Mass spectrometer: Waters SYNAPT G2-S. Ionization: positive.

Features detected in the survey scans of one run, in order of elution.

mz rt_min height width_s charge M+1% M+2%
222.9594 2.05 5.0e2 57 - - -
161.0959 2.05 3.9e2 98 - - -
215.0890 2.13 8.0e2 32 - - -
216.1238 2.13 7.7e2 49 - - -
231.1204 2.19 2.1e3 20 - - -
514.2862 2.19 1.5e3 25 - - -
379.1941 2.19 1.4e3 20 - - -
250.1548 2.19 1.4e3 17 - - -
155.0824 2.19 8.4e2 24 - - -
143.0939 2.19 7.8e2 20 - - -
239.1488 2.19 6.0e2 25 - - -
123.1171 2.19 5.7e2 33 - - -
357.2117 2.19 5.4e2 20 - - -
197.9102 2.19 4.8e2 53 - - -
456.2826 2.27 5.5e2 17 - - -
245.1356 2.33 1.4e3 24 - - -
270.9080 2.33 6.2e2 29 - - -
301.0772 2.33 5.8e2 32 - - -
267.1215 2.33 4.6e2 37 - - -
213.1100 2.41 1.4e3 12 - - -
259.1164 2.41 8.1e2 15 - - -
192.9275 2.41 4.0e2 68 - - -
133.9114 2.41 3.7e2 33 - - -
234.1486 2.47 2.3e3 37 - - -
333.1515 2.47 1.4e3 15 - - -
731.7106 2.47 7.8e2 15 - - -
189.1248 2.47 5.8e2 40 - - -
307.8603 2.47 4.2e2 33 - - -
348.0691 2.47 3.2e2 33 - - -
289.1621 2.53 2.3e3 12 - - -
347.1675 2.53 1.6e3 25 - - -
118.0660 2.53 1.3e3 25 - - -
171.0999 2.53 1.3e3 24 - - -
302.1939 2.53 7.3e2 17 - - -
542.2847 2.53 6.5e2 25 - - -
523.2700 2.53 5.4e2 15 - - -
265.1647 2.61 7.5e2 24 - - -
309.1905 2.61 6.4e2 21 - - -
220.1120 2.61 6.4e2 54 - - -
474.2343 2.61 5.6e2 32 - - -
199.1805 2.61 5.4e2 61 - - -
333.1883 2.66 2.0e3 12 - - -
585.3097 2.66 1.5e3 17 - - -
570.2811 2.66 4.1e2 48 - - -
567.2977 2.66 3.2e2 17 - - -
391.1930 2.74 2.3e3 28 - - -
229.1537 2.74 5.6e2 32 - - -
237.9361 2.74 5.0e2 73 - - -
197.9139 2.74 5.0e2 33 - - -
287.9200 2.74 4.1e2 105 - - -
193.1316 2.74 3.8e2 138 - - -
305.1394 2.80 1.3e3 28 - - -
211.1445 2.80 1.1e3 25 - - -
301.0734 2.80 3.8e2 40 - - -
435.2188 2.88 1.9e3 25 - - -
326.1607 2.88 1.1e3 15 - - -
103.9559 2.88 5.5e2 60 - - -
279.8644 2.88 5.3e2 57 - - -
630.3365 2.88 5.3e2 28 - - -
385.2421 2.88 5.0e2 53 - - -
179.9905 2.88 4.2e2 164 - - -
192.9382 2.88 3.7e2 70 - - -
271.1142 2.94 4.7e2 32 - - -
209.9422 3.00 8.3e2 85 - - -
307.8633 3.00 5.5e2 24 - - -
108.9614 3.00 4.7e2 48 - - -
251.1258 3.00 3.8e2 24 - - -
250.9534 3.00 3.4e2 32 - - -
110.0082 3.00 2.7e2 45 - - -
331.1361 3.00 2.3e2 32 - - -
416.2262 3.08 1.6e3 25 - - -
207.0998 3.08 1.2e3 12 - - -
130.0656 3.08 7.2e2 17 - - -
673.3590 3.08 5.6e2 20 - - -
123.1171 3.08 5.0e2 25 - - -
348.1751 3.14 1.4e3 24 2 25 -
393.2101 3.14 1.1e3 25 - - -
192.9315 3.14 5.0e2 88 - - -
143.9592 3.14 4.7e2 48 - - -
210.9396 3.14 4.0e2 45 - - -
223.0938 3.14 3.1e2 28 - - -
295.1505 3.14 3.0e2 57 - - -
132.1023 3.14 2.9e2 45 - - -
427.2633 3.22 5.5e2 25 - - -
349.1822 3.22 4.7e2 21 - - -
234.9447 3.22 2.9e2 37 - - -
435.2183 3.27 1.3e3 25 - - -
216.1225 3.27 1.1e3 21 - - -
221.0753 3.27 1.1e3 17 - - -
279.0930 3.27 1.1e3 255 - - -
173.9309 3.27 4.6e2 154 - - -
130.0082 3.27 2.3e2 48 - - -
131.0845 3.27 2.0e2 37 - - -
370.1871 3.35 1.6e3 20 2 31 -
191.9336 3.35 8.5e2 68 - - -
247.8929 3.35 5.7e2 206 - - -
119.0890 3.35 3.4e2 109 - - -
569.3130 3.41 2.1e3 20 - - -
271.1519 3.41 7.0e2 20 - - -
376.2211 3.41 7.0e2 17 - - -
128.9872 3.41 6.4e2 25 - - -
213.8890 3.41 5.2e2 53 - - -
174.1275 3.41 4.7e2 40 - - -
263.9028 3.41 4.4e2 28 - - -
181.0412 3.41 3.2e2 23 - - -
177.1284 3.41 2.9e2 56 - - -
174.9386 3.41 2.3e2 36 - - -
120.0811 3.47 2.1e3 28 - - -
523.2712 3.47 1.4e3 28 1 33 -
210.1125 3.47 7.0e2 65 - - -
307.8595 3.47 5.6e2 23 - - -
282.2212 3.47 3.8e2 82 - - -
140.9893 3.47 3.5e2 60 - - -
222.9630 3.47 2.8e2 37 - - -
128.9717 3.47 2.7e2 40 - - -
589.3306 3.47 2.6e2 17 - - -
140.9621 3.47 2.2e2 36 - - -
275.5663 3.47 1.9e2 28 - - -
296.9043 3.47 1.9e2 40 - - -
116.9747 3.55 6.9e2 15 - - -
110.9758 3.55 4.9e2 56 - - -
138.9724 3.55 4.1e2 48 - - -
211.9434 3.55 2.3e2 37 - - -
124.9768 3.55 2.2e2 88 - - -
347.1676 3.61 2.0e3 13 - - -
197.9162 3.61 7.4e2 161 - - -
177.9020 3.61 4.6e2 161 - - -
216.9409 3.61 3.6e2 28 - - -
218.1083 3.61 2.0e2 28 - - -
392.2005 3.69 9.9e2 28 2 40 -
243.1200 3.69 7.2e2 16 - - -
251.9033 3.69 5.5e2 97 - - -
109.9696 3.69 2.9e2 169 - - -
164.0403 3.74 1.3e3 20 - - -
149.9068 3.74 8.4e2 177 - - -
562.3437 3.74 3.1e2 28 - - -
613.3396 3.82 2.2e3 12 - - -
437.2344 3.82 1.9e3 16 - - -
221.1391 3.82 1.7e3 12 - - -
503.3053 3.82 1.4e3 12 - - -
269.9112 3.82 1.3e3 201 - - -
254.1427 3.82 1.1e3 12 - - -
230.8904 3.82 3.3e2 93 - - -
220.9343 3.82 3.2e2 60 - - -
273.8891 3.82 2.8e2 48 - - -
199.0944 3.82 2.5e2 48 - - -
138.9645 3.88 5.6e2 130 - - -
127.9790 3.88 3.8e2 76 - - -
777.4268 3.88 3.1e2 73 - - -
252.8996 3.88 2.4e2 45 - - -
193.9475 3.88 2.1e2 60 - - -
100.9327 3.88 1.9e2 48 - - -
176.9341 3.88 1.7e2 15 - - -
369.1802 3.94 2.0e3 15 - - -
116.9728 3.94 4.4e2 43 - - -
156.9633 3.94 3.5e2 85 - - -
806.5720 3.94 2.3e2 64 - - -
414.2141 4.02 1.1e3 33 2 32 -
243.8993 4.02 3.6e2 106 - - -
207.0993 4.02 2.9e2 68 - - -
223.9072 4.08 8.6e2 210 - - -
288.9206 4.08 4.2e2 73 - - -
275.8908 4.08 4.1e2 28 - - -
168.9261 4.08 2.3e2 45 - - -
381.0825 4.08 2.2e2 64 - - -
210.9315 4.08 2.0e2 36 - - -
328.8755 4.08 1.9e2 48 - - -
181.9330 4.16 1.7e3 286 - - -
159.9569 4.16 4.7e2 40 - - -
137.9648 4.16 4.1e2 16 - - -
101.9646 4.16 4.1e2 45 - - -
435.2554 4.16 3.6e2 28 - - -
140.9948 4.16 2.9e2 108 - - -
365.1095 4.16 2.9e2 32 - - -
445.8049 4.16 2.3e2 45 - - -
250.9544 4.21 4.2e2 81 - - -
307.0874 4.21 3.3e2 56 - - -
225.9118 4.21 3.3e2 36 - - -
288.8635 4.21 3.3e2 36 - - -
251.9071 4.21 2.8e2 32 - - -
764.5223 4.21 2.5e2 45 - - -
269.1380 4.21 2.3e2 40 - - -
142.9852 4.21 2.0e2 20 - - -
136.0627 4.21 1.8e2 32 - - -
104.9545 4.21 1.7e2 20 - - -
188.9380 4.29 6.8e2 182 - - -
214.9184 4.29 5.7e2 217 - - -
237.9369 4.29 5.1e2 49 - - -
420.1995 4.29 3.2e2 20 - - -
165.9221 4.29 3.0e2 96 - - -
285.8818 4.29 3.0e2 89 - - -
149.9534 4.29 2.9e2 36 - - -
339.6710 4.29 2.2e2 16 - - -
116.9639 4.29 2.2e2 28 - - -
391.1925 4.35 2.0e3 28 - - -
755.1145 4.35 1.2e3 15 - - -
755.3663 4.35 1.1e3 20 2 53 -
282.2199 4.35 2.9e2 48 - - -
239.9567 4.35 2.5e2 56 - - -
201.8662 4.35 1.5e2 56 - - -
